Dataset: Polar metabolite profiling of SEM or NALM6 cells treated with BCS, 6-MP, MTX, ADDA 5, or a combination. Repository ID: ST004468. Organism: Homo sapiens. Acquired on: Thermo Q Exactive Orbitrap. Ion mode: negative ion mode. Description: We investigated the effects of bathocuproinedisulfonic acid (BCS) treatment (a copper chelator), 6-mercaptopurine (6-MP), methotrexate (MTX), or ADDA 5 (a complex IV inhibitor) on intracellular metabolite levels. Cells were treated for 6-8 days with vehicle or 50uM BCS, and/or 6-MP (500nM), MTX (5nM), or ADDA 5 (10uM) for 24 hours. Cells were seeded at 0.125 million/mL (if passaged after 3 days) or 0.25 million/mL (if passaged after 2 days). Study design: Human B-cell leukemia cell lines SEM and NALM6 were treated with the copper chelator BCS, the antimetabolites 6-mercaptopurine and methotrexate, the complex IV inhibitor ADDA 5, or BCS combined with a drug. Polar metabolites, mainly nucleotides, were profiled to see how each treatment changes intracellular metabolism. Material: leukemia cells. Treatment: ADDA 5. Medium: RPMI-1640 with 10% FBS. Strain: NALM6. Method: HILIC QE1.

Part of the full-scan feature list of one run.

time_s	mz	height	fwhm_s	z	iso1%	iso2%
210	396.971	3.2e7	6	-	-	-
210	245.972	2.0e7	3	-	-	-
210	129.020	1.3e7	14	-	-	-
210	641.945	1.1e7	4	-	-	-
211	794.936	8.2e6	19	-	-	-
211	822.911	6.8e6	16	-	-	-
213	213.982	1.7e7	6	-	-	-
214	260.988	3.1e7	19	-	-	-
214	189.992	7.1e6	27	-	-	-
216	168.984	3.7e7	22	-	-	-
216	170.995	1.2e7	22	-	-	-
216	112.987	9.2e6	22	-	-	-
216	201.002	9.1e6	22	-	-	-
216	162.002	8.1e6	21	-	-	-
216	154.985	6.9e6	21	-	-	-
217	257.964	1.0e7	14	-	-	-
217	122.991	5.9e7	10	-	-	-
217	138.020	3.3e7	29	-	-	-
217	140.982	2.8e7	22	-	-	-
217	172.023	1.4e7	22	-	-	-
217	124.994	1.2e7	10	-	-	-
217	204.979	1.2e7	22	-	-	-
217	203.995	1.1e7	22	-	-	-
217	111.994	9.9e6	13	-	-	-
217	201.992	9.9e6	22	-	-	-
217	171.988	8.7e6	22	-	-	-
217	155.976	6.9e6	38	-	-	-
219	228.013	1.7e7	12	-	-	-
219	352.971	1.4e7	14	1	16	-
219	212.984	7.3e6	22	-	-	-
221	199.010	2.4e7	22	-	-	-
221	213.992	1.8e7	22	1	15	-
221	244.974	1.2e7	19	-	-	-
221	181.992	1.1e7	22	-	-	-
221	215.995	7.5e6	22	-	-	-
221	175.010	7.4e6	22	-	-	-
222	257.982	3.9e9	23	1	15	-
222	229.987	2.5e8	19	1	11	16
222	350.976	1.8e8	14	-	-	-
222	275.980	8.6e7	23	-	-	-
222	273.977	8.4e7	14	-	-	-
222	232.974	5.8e7	14	-	-	-
222	260.981	4.6e7	23	-	-	-
222	233.982	3.7e7	14	-	-	-
222	245.982	2.7e7	23	-	-	-
222	227.005	2.5e7	14	-	-	-
222	242.982	2.5e7	23	-	-	-
222	230.982	1.1e7	14	-	-	-
222	138.002	8.3e6	8	-	-	-
222	171.015	7.8e6	22	-	-	-
227	213.982	9.7e6	5	-	-	-
230	641.945	7.5e6	5	-	-	-
232	153.997	6.5e8	25	1	7	4
232	245.972	1.4e7	4	-	-	-
232	309.985	1.0e7	27	-	-	-
232	201.992	9.8e6	22	-	-	-
232	171.988	7.9e6	25	-	-	-
232	277.996	7.6e6	8	1	14	-
232	151.981	7.5e6	24	-	-	-
232	185.969	7.1e6	24	-	-	-
233	260.988	3.9e7	24	-	-	-
233	172.023	1.4e7	25	-	-	-
233	199.983	9.0e6	25	-	-	-
233	275.973	7.8e6	40	-	-	-
235	625.950	1.4e7	3	-	-	-
235	204.979	1.2e7	24	-	-	-
235	171.015	8.1e6	24	-	-	-
235	245.972	7.7e6	5	-	-	-
237	244.974	1.2e7	25	-	-	-
237	305.971	7.1e6	40	-	-	-
237	138.002	7.1e6	22	-	-	-
238	230.990	3.2e7	25	-	-	-
238	351.979	2.9e7	25	1	9	9
238	242.982	2.5e7	24	-	-	-
238	228.013	1.9e7	24	-	-	-
238	352.971	1.6e7	25	1	17	-
238	274.980	1.4e7	26	-	-	-
238	230.982	1.2e7	25	-	-	-
238	304.979	1.1e7	27	1	17	-
238	308.991	9.9e6	19	-	-	-
238	228.979	7.4e6	24	-	-	-
238	257.960	6.7e6	6	-	-	-
240	87.885	1.9e7	14	-	-	-
240	87.884	1.4e7	13	-	-	-
240	123.999	1.3e7	25	-	-	-
240	215.995	9.1e6	24	-	-	-
240	261.975	7.4e6	25	-	-	-
240	189.992	7.0e6	22	-	-	-
240	258.004	6.8e6	8	-	-	-
241	641.945	9.6e6	6	-	-	-
243	233.982	3.8e7	25	-	-	-
243	216.979	1.6e7	25	-	-	-
243	201.002	1.0e7	24	-	-	-
243	111.994	9.4e6	25	-	-	-
243	175.010	7.4e6	24	-	-	-
244	245.982	2.9e7	25	-	-	-
244	277.976	8.7e6	40	-	-	-
244	257.982	4.2e9	25	1	14	10
244	138.986	6.0e8	25	1	6	4
244	229.987	2.4e8	25	-	-	-
244	197.987	1.9e8	25	1	8	-
244	350.976	1.9e8	25	-	-	-
244	169.992	1.8e8	25	1	7	-
244	273.977	8.3e7	25	-	-	-
244	303.975	7.2e7	25	-	-	-
244	232.974	6.1e7	25	-	-	-
244	205.987	4.8e7	25	-	-	-
244	261.981	3.2e7	25	-	-	-
244	199.010	2.6e7	24	-	-	-
244	217.987	2.1e7	25	-	-	-
244	213.992	1.8e7	25	1	14	-
244	193.008	1.4e7	25	-	-	-
244	203.995	1.1e7	24	-	-	-
244	106.996	9.7e6	27	-	-	-
244	162.002	7.2e6	22	-	-	-
244	228.997	7.1e6	24	-	-	-
246	110.991	1.6e8	16	-	-	-
246	200.018	3.7e7	25	-	-	-
246	124.994	1.0e7	25	-	-	-
246	112.987	7.9e6	24	-	-	-
248	227.005	2.4e7	25	-	-	-
248	231.983	2.1e7	25	-	-	-
248	257.964	1.4e7	5	-	-	-
248	181.992	8.2e6	24	-	-	-
249	790.939	6.8e8	6	1	34	22
249	276.988	5.4e7	15	1	6	-
249	87.885	2.4e7	6	-	-	-
249	625.950	1.3e7	6	-	-	-
250	394.966	3.2e9	15	1	16	8
250	306.986	8.0e8	15	1	12	9
251	260.993	4.2e7	25	1	14	-
251	245.972	1.2e7	6	-	-	-
256	229.987	2.5e8	3	-	-	-
256	350.976	2.0e8	3	1	13	8
256	275.980	9.1e7	3	-	-	-
256	232.974	6.2e7	3	-	-	-
256	260.981	4.7e7	3	-	-	-
256	231.990	4.3e7	3	-	-	-
256	257.968	3.2e7	3	-	-	-
256	227.005	2.6e7	3	-	-	-
256	231.983	1.8e7	3	1	15	-
256	228.013	1.8e7	3	-	-	-
256	230.982	1.3e7	3	-	-	-
256	257.964	1.1e7	4	-	-	-
262	213.982	1.7e7	6	-	-	-
264	181.992	1.0e7	6	-	-	-
265	259.985	4.4e8	7	-	-	-
265	259.978	3.5e8	8	1	13	-
265	303.975	7.1e7	7	-	-	-
265	308.991	1.0e7	7	-	-	-
265	306.986	9.0e8	7	-	-	-
265	229.987	2.6e8	6	-	-	-
265	350.976	2.0e8	8	-	-	-
265	122.991	6.3e7	25	-	-	-
265	205.987	5.1e7	24	-	-	-
265	139.989	4.2e7	8	1	7	-
265	138.020	4.0e7	27	1	6	-
265	168.984	3.2e7	25	-	-	-
265	140.982	2.8e7	8	-	-	-
265	217.987	2.3e7	24	-	-	-
265	231.983	2.2e7	6	-	-	-
265	394.939	2.1e7	8	-	-	-
265	213.992	1.9e7	24	-	-	-
265	172.023	1.4e7	24	-	-	-
265	244.973	1.4e7	7	-	-	-
265	204.979	1.4e7	24	-	-	-
265	394.987	1.4e7	7	-	-	-
265	230.982	1.3e7	6	-	-	-
265	257.964	1.3e7	6	-	-	-
265	203.995	1.2e7	24	-	-	-
265	193.008	1.2e7	27	-	-	-
265	301.012	9.5e6	7	1	12	-
265	111.994	9.0e6	24	-	-	-
265	162.002	8.5e6	24	-	-	-
265	171.988	8.5e6	24	-	-	-
265	189.992	8.3e6	6	-	-	-
265	228.979	8.3e6	7	-	-	-
265	135.986	7.8e6	24	-	-	-
265	175.010	7.7e6	8	-	-	-
265	277.976	7.7e6	6	-	-	-
265	151.981	7.6e6	6	-	-	-
265	305.971	7.2e6	7	-	-	-
267	790.939	7.1e8	6	1	35	23
267	153.997	4.9e8	24	1	6	4
267	394.992	2.3e7	7	-	-	-
267	87.885	2.3e7	5	-	-	-
267	87.884	2.1e7	5	-	-	-
267	123.999	1.1e7	25	-	-	-
267	394.931	9.7e6	6	-	-	-
267	212.984	7.8e6	6	-	-	-
268	276.988	5.6e7	7	-	-	-
268	396.971	4.8e7	6	-	-	-
268	309.985	9.9e6	7	-	-	-
272	257.982	4.1e9	15	1	14	-
272	110.991	1.7e8	14	-	-	-
272	275.980	8.6e7	8	-	-	-
272	273.977	8.6e7	8	1	14	-
272	308.982	6.1e7	15	-	-	-
272	232.974	5.7e7	8	-	-	-
272	196.979	4.3e7	25	-	-	-
272	231.990	4.0e7	8	-	-	-
272	233.982	3.6e7	8	-	-	-
272	242.982	2.6e7	15	-	-	-
272	245.982	2.6e7	15	-	-	-
272	351.979	2.5e7	16	-	-	-
272	227.005	2.3e7	8	-	-	-
272	231.983	2.1e7	8	1	13	-
273	352.971	1.4e7	8	-	-	-
273	169.992	1.9e8	25	1	6	-
273	152.989	1.5e8	25	-	-	-
273	139.989	3.5e7	8	-	-	-
273	199.010	2.4e7	24	1	10	-
273	198.990	1.4e7	27	-	-	-
273	199.983	8.8e6	25	-	-	-
273	171.015	7.8e6	24	-	-	-
273	112.987	7.2e6	25	-	-	-
275	216.979	1.6e7	24	-	-	-
275	87.885	1.6e7	13	-	-	-
275	308.991	1.1e7	15	1	12	-
275	151.981	6.8e6	18	-	-	-
276	107.991	1.8e7	24	-	-	-
276	87.884	1.3e7	11	-	-	-
276	106.996	1.0e7	27	-	-	-
276	201.992	9.7e6	24	-	-	-
280	230.990	2.7e7	8	-	-	-
280	260.988	2.7e7	16	-	-	-
280	261.981	2.4e7	15	1	9	-
280	304.979	8.9e6	8	-	-	-
281	139.989	3.4e7	8	-	-	-
281	381.982	1.3e7	8	1	19	-
281	201.002	1.3e7	24	-	-	-
281	794.936	1.1e7	6	1	31	-
281	124.994	8.7e6	10	-	-	-
283	257.993	2.0e7	10	-	-	-
283	228.013	1.9e7	14	1	14	6
284	245.972	2.2e7	4	1	6	-
284	641.945	1.5e7	3	-	-	-
284	625.950	1.1e7	4	-	-	-
284	89.025	9.0e6	6	-	-	-
286	213.982	6.6e6	22	-	-	-
288	167.005	8.8e6	13	-	-	-
289	147.030	3.9e7	10	1	6	-
289	169.992	3.6e7	5	-	-	-
289	335.017	2.1e7	8	1	15	9
289	275.014	1.9e7	6	1	12	-
289	129.020	1.6e7	10	-	-	-
289	181.992	1.4e7	16	-	-	-
289	362.994	1.3e7	7	1	18	79
289	130.087	1.2e7	10	-	-	-
289	89.025	1.1e7	6	-	-	-
289	138.002	1.1e7	13	-	-	-
289	191.020	7.9e6	6	-	-	-
289	182.010	7.4e6	21	1	11	-
289	269.039	6.7e6	8	-	-	-
291	233.031	6.7e6	7	1	12	-
297	257.982	1.4e8	3	1	14	10
297	228.013	8.3e6	3	-	-	-
297	229.987	8.1e6	3	-	-	-
302	394.966	5.0e8	3	1	17	8
302	153.997	1.1e8	6	1	6	4
302	306.986	9.5e7	3	1	13	9
302	275.014	3.6e7	3	1	12	4
302	362.994	2.5e7	3	1	15	42
302	110.958	1.5e7	6	-	-	-
302	335.017	1.1e7	3	-	-	-
302	276.988	7.9e6	3	1	5	7
302	269.040	6.9e6	3	1	15	-
302	381.982	6.9e6	3	-	-	-
308	257.982	9.6e7	3	1	14	13
313	394.966	2.6e8	8	1	17	8
313	306.986	4.8e7	8	1	12	8
313	275.014	2.9e7	6	1	14	4
313	362.994	2.4e7	6	1	16	28
313	335.017	7.3e6	8	-	-	-
318	394.966	4.1e8	9	1	17	8
318	153.997	8.9e7	10	1	6	4
318	257.982	8.0e7	9	1	12	15
318	306.986	7.3e7	5	1	12	8
318	275.014	5.2e7	9	1	12	-
318	364.991	1.3e7	9	1	14	9
318	269.040	1.1e7	9	1	14	4
318	245.972	9.9e6	4	1	7	4
318	335.017	9.8e6	9	1	14	-
320	110.958	2.7e7	10	-	-	-
320	790.939	1.2e7	8	1	35	22
320	138.986	1.1e7	10	-	-	-
320	181.992	7.4e6	10	-	-	-
323	362.994	4.8e7	10	1	14	-
323	391.034	1.2e7	5	1	14	-
323	89.025	1.0e7	11	1	3	-
324	233.031	1.8e7	5	1	8	-
324	228.013	9.8e6	10	-	-	-
328	306.986	5.0e7	8	1	12	8
328	245.972	6.8e6	8	1	9	6
328	259.985	6.7e6	8	-	-	-
329	111.009	1.1e7	10	-	-	-
329	228.013	1.0e7	17	-	-	-
330	335.017	6.9e6	8	-	-	-
331	391.034	2.2e7	7	-	-	-
331	269.040	9.7e6	9	-	-	-
332	233.031	3.6e7	5	1	8	-
332	347.026	1.1e7	6	-	-	-
339	394.966	3.5e8	6	1	16	8
339	257.982	6.0e7	3	1	14	13
339	173.009	5.6e7	16	1	6	1
339	306.986	5.2e7	6	1	13	8
339	142.999	5.1e7	16	-	-	-
339	112.988	2.1e7	14	1	4	-
339	111.009	1.9e7	8	1	6	-
339	99.009	1.9e7	14	1	5	-
339	790.939	1.3e7	8	1	35	22
339	145.014	1.1e7	16	1	5	-
339	364.990	1.1e7	6	1	18	7
339	245.972	7.8e6	3	1	7	-
339	409.044	7.7e6	6	-	-	-
340	129.020	7.9e7	16	1	6	1
340	191.020	4.1e7	8	1	7	-
340	147.030	1.9e7	16	1	6	-
340	758.967	1.2e7	10	1	33	19
340	190.036	8.6e6	14	1	7	-
340	726.995	8.4e6	8	1	36	-
342	362.994	8.0e7	6	1	15	-
342	275.014	7.7e7	6	1	12	4
342	391.034	2.6e7	6	-	-	-
342	555.021	1.8e7	6	1	24	5
342	537.011	9.7e6	6	1	25	-
344	174.017	8.6e6	5	-	-	-
345	257.982	1.8e7	6	-	-	-
345	233.031	1.6e7	6	1	10	-
345	555.021	8.9e6	6	1	25	-
348	394.966	1.9e8	6	1	17	8
348	275.014	5.2e7	3	1	12	4
348	362.994	5.1e7	3	1	14	14
348	306.986	3.0e7	3	1	12	8
348	391.034	1.3e7	3	1	14	-
348	269.040	6.9e6	3	1	14	-
353	362.994	4.5e7	8	1	15	-
353	275.014	4.0e7	8	1	12	4
353	233.031	1.4e7	5	1	8	-
353	112.988	8.0e6	6	-	-	-
360	364.992	1.4e8	5	1	15	8
360	394.966	8.2e7	8	-	-	-
360	249.062	3.2e7	5	1	9	2
360	275.014	2.8e7	5	1	12	-
360	306.986	1.5e7	8	1	13	-
360	141.020	1.2e7	6	-	-	-
360	231.051	9.3e6	5	1	10	-
360	335.063	9.2e6	5	1	14	-
361	173.009	5.3e7	6	1	7	-
361	114.056	1.3e7	16	-	-	-
361	233.031	8.9e6	6	1	11	-
361	101.025	8.7e6	10	1	4	-
361	111.009	8.2e6	8	-	-	-
361	89.025	7.1e6	8	-	-	-
361	298.003	6.7e6	6	1	11	5
362	257.982	1.4e7	6	1	16	13
362	274.001	8.1e6	8	1	10	-
363	105.019	3.2e7	5	-	-	-
364	391.034	1.3e7	5	-	-	-
368	105.019	1.1e8	6	-	-	-
368	249.062	9.8e6	3	-	-	-
371	257.982	5.1e7	4	1	13	11
371	306.986	1.4e7	6	1	12	10
371	275.014	7.3e6	2	-	-	-
372	394.966	6.7e7	5	1	15	7
373	129.020	4.9e7	8	-	-	-
373	261.062	3.1e7	6	1	11	1
373	305.033	2.0e7	6	1	10	2
373	391.034	2.0e7	6	1	12	2
373	249.062	1.3e7	6	1	9	-
373	383.048	8.7e6	10	1	10	3
373	228.997	7.5e6	10	1	13	5
373	171.030	7.3e6	8	1	8	-
374	191.020	5.2e7	8	1	8	2
374	219.032	1.4e7	6	-	-	-
379	261.062	1.5e7	3	-	-	-
384	130.015	6.6e7	13	1	5	1
384	190.036	6.4e7	13	1	6	1
385	257.982	1.8e7	6	1	13	8
385	306.986	7.9e6	6	-	-	-
385	249.062	9.0e6	6	1	10	-
389	257.982	1.4e7	6	1	12	9
389	261.062	8.9e6	6	-	-	-
389	249.062	7.4e6	6	-	-	-
390	88.004	1.2e7	5	-	-	-
395	306.986	1.2e7	4	1	14	8
395	395.969	9.8e6	4	-	-	-
395	363.039	9.0e6	4	1	11	3
397	201.052	2.3e7	5	1	7	-
397	88.004	2.2e7	8	-	-	-
397	105.019	7.8e6	6	-	-	-
401	191.020	2.2e7	6	-	-	-
401	337.059	1.7e7	6	1	11	-
401	309.064	1.3e7	6	-	-	-
401	133.014	7.2e6	37	-	-	-
403	201.052	2.5e7	6	1	7	-
403	257.982	1.2e7	5	1	14	13
411	257.982	2.0e7	7	1	14	6
411	135.030	5.8e8	10	1	5	1
411	163.025	3.6e8	10	1	6	1
